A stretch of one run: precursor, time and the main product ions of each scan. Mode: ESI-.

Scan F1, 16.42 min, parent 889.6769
Product m/z           Relative intensity
113.024               3
143.035               3
181.937               3
283.263               3
296.845               3
428.019               5
460.328               3
544.308               3
626.191               3
647.616               3
648.622               4
653.366               3
699.570               9
701.573               4
741.610               3
742.609               5
780.445               3
798.654               8
799.655               5
800.679               4
807.602               5
812.664               3
813.679               4
818.678               4
826.686               4
827.685               10
828.687               83
829.442               4
829.693               84
829.962               2
830.700               29
831.661               41
831.716               4
832.672               36
833.662               10
889.680               100

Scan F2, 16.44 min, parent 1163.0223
Product m/z           Relative intensity
113.026               2
161.045               2
311.296               7
331.265               5
332.265               3
339.327               3
353.341               3
365.341               3
367.359               10
368.361               2
383.352               3
384.358               2
632.601               5
664.629               3
780.642               8
781.642               5
792.671               4
794.653               27
795.649               9
796.660               6
798.651               7
799.650               3
808.669               15
809.677               10
810.683               2
812.665               27
813.669               14
814.677               3
823.692               3
826.680               20
827.680               12
840.701               4
1104.985              6
1105.990              6
1106.996              2
1163.022              100

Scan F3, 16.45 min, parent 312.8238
Product m/z           Relative intensity
126.905               100
227.062               2
271.052               11

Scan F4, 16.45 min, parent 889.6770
Product m/z           Relative intensity
113.025               3
119.035               3
143.035               5
180.062               3
355.316               3
385.362               4
504.842               5
531.001               3
556.013               3
593.688               3
648.628               5
699.559               8
700.555               3
741.619               6
742.615               8
792.377               3
798.651               6
799.648               3
801.651               5
817.684               4
818.577               3
826.678               7
827.682               11
828.689               100
828.803               3
829.182               3
829.693               54
829.931               3
830.695               16
831.663               44
832.261               3
832.414               3
832.670               28
833.618               5
833.666               12
889.680               77

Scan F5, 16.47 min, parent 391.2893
Product m/z           Relative intensity
87.060                2
152.996               11
164.048               4
166.909               3
169.090               3
169.140               3
170.922               3
199.073               3
226.047               2
239.097               4
253.253               2
254.988               3
255.233               100
256.237               23
258.224               3
263.056               3
283.265               3
285.234               2
295.247               3
305.022               2
308.954               3
310.310               2
313.259               7
323.328               2
329.077               3
331.266               22
332.271               7
333.275               2
335.130               3
337.163               2
349.350               3
352.325               3
352.367               2
375.291               3

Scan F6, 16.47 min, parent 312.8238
Product m/z           Relative intensity
126.905               100
199.030               2
227.061               3
271.052               10

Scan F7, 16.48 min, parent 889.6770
Product m/z           Relative intensity
114.028               4
158.980               3
279.696               3
327.236               4
333.854               3
383.352               3
422.918               3
503.379               5
519.266               3
646.612               3
649.641               4
699.560               7
700.565               10
727.544               4
741.603               10
742.617               7
799.651               4
800.680               3
801.680               3
809.619               5
811.640               4
817.569               3
818.568               4
819.579               3
826.673               4
827.677               16
828.691               84
829.459               3
829.694               69
830.708               18
831.484               4
831.662               54
831.808               6
832.667               36
833.666               20
889.677               100

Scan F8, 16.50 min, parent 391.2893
Product m/z           Relative intensity
100.932               7
102.943               5
126.905               7
126.947               5
138.941               4
151.984               5
152.996               16
153.999               8
192.069               5
197.964               3
206.084               4
210.960               4
217.004               8
231.934               7
234.988               7
255.233               100
256.237               32
259.826               3
261.996               3
267.236               4
270.987               4
275.983               4
281.242               4
288.989               4
306.323               3
311.166               6
313.255               30
317.987               4
319.306               4
323.332               5
331.269               19
332.091               5
333.021               5
349.345               5
350.163               4
365.306               5

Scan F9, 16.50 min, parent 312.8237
Product m/z           Relative intensity
126.905               100
199.030               3
227.063               3
271.052               12

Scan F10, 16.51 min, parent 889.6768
Product m/z           Relative intensity
119.033               5
143.036               4
491.572               2
541.058               3
576.094               3
618.597               3
647.625               3
648.619               7
649.622               4
650.517               3
692.934               4
699.572               11
700.558               3
727.576               3
741.610               6
742.604               5
748.744               5
779.780               3
798.648               5
799.657               4
800.657               3
810.555               3
827.681               5
828.691               100
829.482               2
829.643               3
829.693               72
830.700               17
830.808               5
831.662               55
831.821               3
832.614               4
832.660               30
833.667               19
834.130               3
889.677               78

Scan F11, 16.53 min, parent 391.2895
Product m/z           Relative intensity
127.170               2
137.022               3
144.953               3
150.040               4
152.995               12
156.980               3
160.150               2
161.894               2
204.012               3
209.977               2
217.001               5
230.971               3
232.000               2
238.232               4
250.111               2
255.234               100
256.236               11
257.080               2
257.273               4
258.985               3
269.966               2
270.307               2
271.984               3
291.900               2
313.261               7
314.259               3
316.983               4
331.268               28
332.270               4
335.289               3
348.331               3
352.141               3
352.320               2
366.381               2

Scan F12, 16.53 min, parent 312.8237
Product m/z           Relative intensity
126.905               100
199.030               3
227.062               4
229.042               2
255.232               2
271.052               14

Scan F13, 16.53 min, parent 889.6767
Product m/z           Relative intensity
179.890               3
252.075               3
283.266               4
436.025               3
487.499               4
506.995               3
507.282               3
561.034               3
648.635               3
649.634               5
667.409               3
681.846               4
688.291               4
699.560               22
700.562               4
741.610               15
743.610               4
798.648               6
801.661               5
802.263               3
811.612               3
813.659               3
818.702               3
826.664               5
828.688               100
829.696               67
829.828               4
830.698               18
831.660               78
831.794               4
831.848               3
831.995               3
832.660               61
833.601               3
833.667               26
889.680               62

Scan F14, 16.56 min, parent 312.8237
Product m/z           Relative intensity
126.905               100
227.062               2
271.052               8

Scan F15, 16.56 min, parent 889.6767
Product m/z           Relative intensity
179.055               3
283.265               4
367.354               2
618.591               3
646.613               3
647.615               3
648.622               12
649.622               5
689.297               2
699.566               14
700.569               4
717.586               3
738.552               2
741.615               6
759.613               4
760.627               3
798.657               5
799.481               3
799.646               3
814.686               3
826.678               5
827.681               10
828.687               81
829.693               66
830.523               3
830.595               2
830.701               22
830.815               3
831.043               2
831.663               58
831.806               5
832.662               46
832.814               4
833.663               13
833.694               6
889.673               100

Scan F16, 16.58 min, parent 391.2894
Product m/z           Relative intensity
100.934               7
150.952               3
152.994               9
161.070               3
174.995               4
191.036               4
193.959               5
197.939               5
217.007               10
223.028               3
252.142               3
254.986               3
255.234               100
255.758               3
256.235               22
256.306               4
262.035               4
269.973               3
273.154               4
275.791               3
295.246               6
297.918               4
307.227               4
309.286               4
311.170               6
313.258               17
315.867               4
316.009               3
331.009               3
331.091               4
331.269               42
332.270               10
332.693               3
349.345               3
374.220               3
374.301               4

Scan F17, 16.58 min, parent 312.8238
Product m/z           Relative intensity
126.905               100
199.030               3
227.061               3
271.052               10

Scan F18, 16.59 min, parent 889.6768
Product m/z           Relative intensity
161.049               4
162.049               2
505.465               5
505.580               2
509.879               3
618.583               2
648.627               5
649.632               4
699.559               6
700.551               3
701.558               2
724.503               2
741.611               12
742.603               3
759.619               3
798.646               5
799.651               2
802.567               2
816.695               2
817.681               3
819.573               4
826.685               8
827.689               7
828.688               100
828.855               2
829.505               3
829.697               45
829.950               3
830.144               3
830.376               2
830.582               3
830.696               12
831.659               45
832.664               50
833.666               25
889.674               52

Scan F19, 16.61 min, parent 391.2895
Product m/z           Relative intensity
102.936               3
123.006               3
129.947               2
138.954               3
141.065               4
148.040               2
149.097               3
150.916               3
151.053               3
152.996               12
156.880               3
163.997               2
167.941               3
173.010               3
217.000               5
219.979               4
221.082               3
231.939               5
234.989               4
237.112               3
255.234               100
256.235               19
257.240               2
260.975               3
271.993               4
277.019               4
302.934               4
308.037               2
309.321               3
311.175               3
313.257               9
316.991               3
321.242               2
331.268               26
332.271               6
346.969               2

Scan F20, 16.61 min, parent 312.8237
Product m/z           Relative intensity
126.905               100
199.030               3
227.062               3
255.232               2
271.052               16

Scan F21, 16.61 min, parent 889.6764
Product m/z           Relative intensity
261.936               4
473.440               4
504.242               4
514.239               4
636.588               4
647.619               7
648.623               16
649.625               5
689.969               4
699.563               27
700.568               12
741.603               10
743.626               4
798.665               6
799.647               6
800.663               8
812.669               4
813.670               5
818.304               5
818.553               4
818.689               4
826.673               5
827.642               5
828.689               100
828.878               5
829.499               4
829.544               4
829.696               75
830.554               4
830.702               19
830.801               6
831.662               75
832.663               69
833.669               29
852.692               4
889.674               98

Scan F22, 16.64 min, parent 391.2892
Product m/z           Relative intensity
100.932               6
105.942               3
128.033               2
130.017               3
152.995               11
158.973               3
172.976               3
192.077               3
197.190               3
205.089               2
210.068               3
218.008               4
234.953               3
255.233               100
256.089               4
256.236               22
256.817               3
257.240               4
278.106               3
283.280               3
283.862               3
290.044               3
297.152               3
305.921               3
311.173               3
313.260               17
314.256               3
330.782               2
331.269               22
332.269               10
333.264               3
334.273               4
346.208               5
347.294               3
365.337               3
374.306               2

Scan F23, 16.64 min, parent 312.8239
Product m/z           Relative intensity
126.905               100
199.030               2
227.062               3
271.051               9

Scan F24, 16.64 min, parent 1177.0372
Product m/z           Relative intensity
83.015                1
100.930               1
101.024               1
113.023               3
143.033               1
161.045               2
309.281               1
339.327               2
365.343               1
367.361               7
368.362               4
381.381               2
383.355               7
646.616               10
647.626               3
681.627               2
780.638               7
781.645               4
782.640               1
798.646               8
808.669               54
809.672               29
810.675               8
811.666               2
812.667               2
826.681               55
827.138               2
827.685               32
828.685               11
829.691               4
854.719               2
944.010               1
1119.007              2
1119.998              2
1177.036              100

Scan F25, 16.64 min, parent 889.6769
Product m/z           Relative intensity
101.025               3
102.028               4
180.059               2
312.192               2
375.159               3
467.486               3
531.889               3
534.449               3
648.597               2
648.621               6
699.559               9
700.560               7
741.609               6
782.576               2
798.659               3
800.653               3
806.418               3
811.539               4
812.669               3
815.638               4
818.702               3
827.682               7
828.690               100
829.694               62
830.702               23
831.662               52
831.809               3
831.997               3
832.497               3
832.664               45
832.786               3
833.608               4
833.666               12
852.701               3
859.439               3
889.677               55

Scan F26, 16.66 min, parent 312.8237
Product m/z           Relative intensity
126.905               100
199.030               4
227.062               5
271.052               11

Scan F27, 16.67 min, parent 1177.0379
Product m/z           Relative intensity
125.024               2
143.035               1
161.043               2
355.326               1
367.361               9
368.362               3
381.378               2
383.355               7
384.357               1
395.395               1
618.579               1
646.615               7
647.620               2
664.628               1
693.562               1
780.640               8
781.642               5
782.646               2
798.651               6
799.653               3
808.670               50
808.836               2
809.675               31
810.676               11
826.681               50
826.839               2
827.684               30
828.688               10
829.700               2
1177.037              100

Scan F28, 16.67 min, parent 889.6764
Product m/z           Relative intensity
100.935               3
130.943               3
143.032               4
161.047               3
283.267               3
303.236               3
320.977               4
327.226               4
419.252               3
449.191               3
467.430               3
490.523               3
509.166               3
648.626               5
699.560               8
717.582               3
727.592               3
741.618               9
742.613               9
759.635               3
773.414               3
798.652               8
800.669               7
801.675               4
819.390               3
826.673               5
827.687               12
828.686               100
829.694               48
829.817               5
830.698               16
831.660               57
832.663               36
832.804               4
833.668               33
889.673               84

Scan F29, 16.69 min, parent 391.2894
Product m/z           Relative intensity
100.933               6
116.928               4
146.940               5
147.033               6
152.996               18
158.974               6
160.046               3
171.958               5
193.065               4
217.002               5
219.041               4
255.233               100
256.235               28
257.238               6
259.208               3
265.076               4
269.970               4
275.240               3
277.124               4
279.064               4
295.246               7
295.797               3
296.304               5
301.252               4
301.773               5
307.003               3
311.166               3
314.260               7
331.268               12
346.861               4
348.326               4
349.239               4
349.347               8
349.771               4
373.225               3
391.291               5

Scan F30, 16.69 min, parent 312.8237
Product m/z           Relative intensity
126.905               100
199.030               3
227.063               2
271.052               11

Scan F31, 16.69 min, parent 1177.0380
Product m/z           Relative intensity
113.023               2
143.034               2
367.358               6
381.373               1
383.355               13
384.357               2
646.613               4
647.624               3
664.625               2
780.640               7
781.612               1
782.644               2
798.652               6
799.650               3
800.657               1
808.670               56
808.860               2
809.670               34
810.675               10
826.680               50
826.866               2
827.684               22
828.687               7
829.694               2
1177.036              100

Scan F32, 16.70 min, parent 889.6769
Product m/z           Relative intensity
100.934               3
114.028               4
158.975               3
162.046               3
222.117               2
236.945               3
476.276               3
504.771               3
562.284               3
635.020               4
649.626               4
699.571               7
700.563               4
728.596               3
741.612               8
742.621               4
760.623               3
798.657               4
799.659               4
809.598               3
810.528               3
810.679               2
815.688               3
816.550               3
819.580               5
826.680               7
827.684               10
828.689               100
829.696               52
830.703               10
830.790               3
831.664               60
832.664               52
833.548               3
833.657               18
889.677               73

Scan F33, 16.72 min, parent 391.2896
Product m/z           Relative intensity
106.981               4
111.021               6
125.023               4
125.929               6
138.161               5
140.036               4
141.033               5
147.011               5
152.996               20
155.934               4
163.025               4
193.039               5
206.991               6
217.004               12
245.993               4
250.011               4
251.958               6
255.233               100
256.237               8
284.989               5
307.115               4
310.289               4
312.972               4
313.258               11
314.261               6
321.318               5
329.979               5
331.267               36
333.269               5
336.289               5
347.333               5
348.267               4
349.217               7
349.347               6
360.146               5
374.167               4

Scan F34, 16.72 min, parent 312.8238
Product m/z           Relative intensity
126.905               100
199.029               3
227.062               3
271.052               12

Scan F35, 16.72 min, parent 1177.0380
Product m/z           Relative intensity
113.024               3
367.359               7
368.362               2
381.375               4
382.376               2
383.355               7
384.358               3
395.387               1
396.392               1
490.165               1
618.582               2
633.896               1
646.618               5
647.618               3
664.628               1
707.904               1
780.639               9
781.646               4
795.670               1
798.651               9
799.653               3
808.672               47
808.834               2
809.029               1
809.674               30
810.678               9
811.679               3
826.681               49
826.854               1
827.684               32
827.854               1
828.687               8
829.689               2
1177.037              100

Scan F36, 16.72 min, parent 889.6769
Product m/z           Relative intensity
143.037               3
309.903               3
383.350               3
437.272               3
465.938               4
503.172               3
504.774               3
554.257               4
569.209               3
584.542               5
629.622               3
634.336               3
648.622               11
699.559               8
700.565               5
709.426               3
741.622               4
742.622               6
798.649               7
801.657               3
811.633               5
817.558               3
827.688               6
828.691               100
828.800               4
828.866               6
829.694               81
830.431               4
830.701               8
830.792               3
831.662               53
832.546               3
832.661               31
833.665               28
876.782               3
889.677               76

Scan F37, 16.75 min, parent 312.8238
Product m/z           Relative intensity
126.905               100
199.031               2
227.062               3
271.052               13

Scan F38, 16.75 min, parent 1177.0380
Product m/z           Relative intensity
101.024               1
113.024               3
125.024               2
143.035               3
161.047               2
179.057               2
367.358               8
368.361               2
381.368               1
383.356               7
395.402               1
396.394               2
409.375               1
498.589               1
646.617               9
647.618               2
664.626               2
780.638               8
781.643               5
798.647               8
799.649               3
800.654               3
808.671               44
809.453               1
809.673               33
810.677               11
811.684               2
826.683               45
826.855               1
827.685               24
827.841               1
828.683               7
828.808               1
829.690               3
1081.046              2
1177.037              100

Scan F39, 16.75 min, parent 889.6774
Product m/z           Relative intensity
119.037               3
143.036               6
255.230               4
343.997               4
369.703               5
509.342               3
519.383               3
537.177               3
579.194               8
648.619               4
648.633               6
649.633               8
699.566               18
700.562               6
701.557               7
717.570               4
741.608               10
798.644               4
800.658               5
811.635               6
812.644               3
813.590               4
816.685               4
826.686               4
828.688               100
829.697               51
830.708               16
830.789               3
831.662               56
832.663               36
832.703               4
832.829               5
833.176               3
833.602               3
833.655               9
889.673               54

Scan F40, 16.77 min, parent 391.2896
Product m/z           Relative intensity
99.018                6
100.934               7
114.952               3
116.929               8
119.971               4
152.993               4
172.088               4
184.980               3
194.056               4
205.077               10
238.062               4
238.848               4
251.241               3
255.233               100
256.237               32
257.238               5
271.699               4
272.996               6
287.998               3
288.826               7
303.197               3
305.268               5
306.243               7
313.258               11
314.261               4
315.254               3
325.181               4
331.267               41
332.268               10
333.267               3
349.343               8
351.069               6
351.186               4
368.112               3
375.819               3
376.982               3
